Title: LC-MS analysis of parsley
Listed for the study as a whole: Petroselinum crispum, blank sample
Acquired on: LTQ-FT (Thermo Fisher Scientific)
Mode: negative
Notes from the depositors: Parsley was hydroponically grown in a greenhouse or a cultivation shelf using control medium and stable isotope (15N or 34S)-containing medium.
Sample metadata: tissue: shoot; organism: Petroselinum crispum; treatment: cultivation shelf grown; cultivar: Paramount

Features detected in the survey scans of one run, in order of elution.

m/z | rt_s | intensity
614.1555 | 3355 | 4.5e4
871.3036 | 3355 | 3.6e4
615.1269 | 3355 | 3.2e4
615.2207 | 3355 | 2.9e4
637.1539 | 3355 | 2.9e4
615.1177 | 3355 | 2.4e4
618.6972 | 3355 | 2.1e4
123.0365 | 3358 | 7.2e4
690.9391 | 3358 | 7.1e4
991.3491 | 3358 | 4.5e4
1232.2648 | 3358 | 4.0e4
345.4749 | 3358 | 3.3e4
368.5039 | 3358 | 3.0e4
325.1518 | 3358 | 2.3e4
611.6850 | 3358 | 2.3e4
749.4303 | 3358 | 2.3e4
615.1877 | 3360 | 9.2e4
615.1313 | 3360 | 3.9e4
615.1223 | 3360 | 2.9e4
615.3435 | 3360 | 2.8e4
713.1388 | 3360 | 2.6e4
612.3788 | 3360 | 2.6e4
615.1130 | 3360 | 2.5e4
615.2253 | 3360 | 2.4e4
615.2159 | 3360 | 2.4e4
1035.3764 | 3362 | 4.2e4
615.2068 | 3362 | 3.5e4
617.9891 | 3362 | 2.7e4
1233.4161 | 3362 | 2.6e4
1232.8614 | 3362 | 2.2e4
943.2692 | 3364 | 9.4e4
615.1448 | 3364 | 8.5e4
1053.4231 | 3364 | 6.2e4
483.2454 | 3364 | 5.5e4
616.1558 | 3364 | 4.7e4
615.2299 | 3364 | 2.1e4
1335.3655 | 3366 | 5.6e4
1277.3226 | 3368 | 1.0e5
894.7418 | 3368 | 3.1e4
865.2213 | 3370 | 8.7e4
